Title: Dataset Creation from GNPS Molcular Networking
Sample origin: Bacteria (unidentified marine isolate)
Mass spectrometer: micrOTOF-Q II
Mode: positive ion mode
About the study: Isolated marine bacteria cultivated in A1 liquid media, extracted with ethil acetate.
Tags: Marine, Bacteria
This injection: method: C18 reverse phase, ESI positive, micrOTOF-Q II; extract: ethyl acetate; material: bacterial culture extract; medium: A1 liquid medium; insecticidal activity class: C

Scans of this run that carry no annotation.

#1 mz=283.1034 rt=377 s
strong (>30%): 130.068 265.092
medium (5-30%): 83.968 94.052 107.095 126.043 140.041 255.081 263.085 264.908 266.123 281.135
weak (<5%): 256.232

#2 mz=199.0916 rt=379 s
strong (>30%): 126.043 127.054 128.052 129.043 153.057 154.062 155.058 181.077
medium (5-30%): 99.021 101.033 102.041 103.053 113.033 117.061 130.046 145.063 146.056 156.064

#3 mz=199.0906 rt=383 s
strong (>30%): 126.044 127.051 128.049 129.047 154.067 155.063 181.075
medium (5-30%): 101.036 103.054 113.037 117.059 130.056 140.046 145.067 146.062 153.057 179.062 182.078

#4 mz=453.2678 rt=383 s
strong (>30%): 111.092 114.100 116.060 124.070 124.144 136.105 152.052 153.174 209.136 227.144 451.191
medium (5-30%): 86.080 227.893 284.174

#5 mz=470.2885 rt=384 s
strong (>30%): 130.075
medium (5-30%): 133.924 199.078 228.815 432.265

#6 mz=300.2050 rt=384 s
strong (>30%): 102.088 283.109
medium (5-30%): 95.012 99.048 118.056 123.112 140.045 154.056 255.117 256.112 265.100 271.111 280.261 281.119 282.788 284.115 298.133
weak (<5%): 271.239

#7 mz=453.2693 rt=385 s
strong (>30%): 96.044 124.128 126.135 127.130 136.114
medium (5-30%): 114.084 124.037 142.979 227.005 227.211 277.099

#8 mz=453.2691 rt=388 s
strong (>30%): 94.060 113.063 114.093 125.068 136.107 269.106
medium (5-30%): 96.074 124.044 277.980 349.208 421.106

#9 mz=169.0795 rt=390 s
strong (>30%): 115.054
medium (5-30%): 116.054 169.078
weak (<5%): 89.032 114.045 117.061 140.046 141.054 142.060

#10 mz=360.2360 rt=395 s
strong (>30%): 360.239
medium (5-30%): 102.087 106.076 129.102 136.047 169.064 266.103 269.147 285.194 296.136 297.181 300.114 318.114 329.146 330.152 358.170
weak (<5%): 358.716

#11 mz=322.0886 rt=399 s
strong (>30%): 123.083 130.065 305.094 322.093
medium (5-30%): 99.042 123.964 136.063 160.113 175.050 257.128 261.083 289.161 292.195 293.172 305.198 305.673 319.885 320.149

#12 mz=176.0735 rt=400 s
strong (>30%): 103.050 130.062
medium (5-30%): 92.021 93.058 117.055 118.061 120.077 131.065 133.070 144.086 146.065 158.061 160.094 174.122
weak (<5%): 78.098 102.049 114.947 130.971

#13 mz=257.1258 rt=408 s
strong (>30%): 93.059 115.054 255.086
medium (5-30%): 62.963 101.002 211.124

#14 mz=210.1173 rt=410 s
strong (>30%): 91.050 107.047 119.050 151.075
medium (5-30%): 92.053 95.043 108.055 118.036 120.055 136.050 152.079
weak (<5%): 89.033 94.037 109.027 121.076 123.080 137.065 149.070

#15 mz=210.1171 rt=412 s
strong (>30%): 91.051 107.048 119.048 151.075
medium (5-30%): 92.055 95.047 108.055 120.052 136.051 152.078
weak (<5%): 96.044 103.052 109.060 118.040 123.076 137.067

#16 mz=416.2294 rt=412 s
strong (>30%): 99.043 119.049 399.145 416.231
medium (5-30%): 91.050 123.111 151.068 298.192 302.101 326.127 338.089 339.103 365.220 369.739 370.169 397.253 398.190 414.160

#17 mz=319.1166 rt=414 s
strong (>30%): 319.119
medium (5-30%): 96.045 97.078 107.059 109.064 113.013 120.077 121.056 123.076 124.073 130.054 133.055 137.073 163.056 275.072 286.093 291.118 291.231

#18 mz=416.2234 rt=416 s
strong (>30%): 416.225
medium (5-30%): 91.046 99.039 103.054 115.035 123.111 136.049 145.073 151.071 166.157 277.115 312.193 398.136
weak (<5%): 102.083 119.051 121.040 355.146 383.223

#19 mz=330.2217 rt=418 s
strong (>30%): 116.111 123.112 298.113 313.188
medium (5-30%): 95.049 103.063 107.061 117.108 121.060 124.114 266.110 281.093 293.127 295.135 300.129 312.136 314.161 328.118

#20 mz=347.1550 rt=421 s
strong (>30%): 123.079 329.151
medium (5-30%): 109.024 115.050 121.073 130.075 146.093 154.065 157.074 183.096 195.097 271.113 272.130 297.118 299.098 327.145 330.157 345.225

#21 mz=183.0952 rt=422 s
strong (>30%): 115.053
medium (5-30%): 116.054 140.048 141.056 183.094
weak (<5%): 89.034 113.038 114.043 128.058 154.065

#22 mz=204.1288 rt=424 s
strong (>30%): 103.053 104.049 116.053 119.040 123.071 136.054
medium (5-30%): 91.046 94.038 105.056 109.083 115.057 117.042 127.043 137.039 142.051 143.073 148.059 160.076

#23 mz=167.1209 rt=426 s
strong (>30%): 93.050 95.059 106.066 107.066 113.034 115.051 121.072 122.080 133.082 137.099 149.124
medium (5-30%): 94.055 99.054 105.072 108.075 125.093 134.083 165.070

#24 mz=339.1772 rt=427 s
strong (>30%): 105.028 113.044 123.064 290.120 339.174
medium (5-30%): 258.192 279.111 293.002 306.099 323.132

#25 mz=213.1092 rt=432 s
strong (>30%): 115.054
medium (5-30%): 116.056 140.048 195.091
weak (<5%): 113.038 141.056 142.063 167.066

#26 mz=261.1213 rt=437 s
strong (>30%): 120.076 261.117
medium (5-30%): 86.054 97.062 97.937 98.048 103.053 114.048 115.057 126.091 240.129
weak (<5%): 118.059 150.024

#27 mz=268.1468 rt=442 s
strong (>30%): 110.057 111.058 112.071 115.053 117.043 130.060 134.103 141.067 142.061 143.084 154.064 155.065 169.066 179.158 209.113 254.124 266.110
medium (5-30%): 252.114

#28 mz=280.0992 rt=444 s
strong (>30%): 262.088
medium (5-30%): 107.055 263.093 264.080
weak (<5%): 91.054 113.032 118.063 119.064 120.058 121.053 124.088 128.054 130.059 146.077 231.072 261.854 265.080 278.109

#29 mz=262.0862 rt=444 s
strong (>30%): 91.052 103.053 105.028 120.074 126.044 131.053 141.073 142.063 260.179
medium (5-30%): 94.905 98.997 105.092 109.043 116.966 130.061 168.018 169.058 260.078

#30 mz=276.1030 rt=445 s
strong (>30%): 276.102
medium (5-30%): 91.052 127.057 129.072 134.082 157.071 258.139 261.062
weak (<5%): 99.086 103.036 123.098 133.078 150.092 154.067 155.068 245.133 259.178 274.137
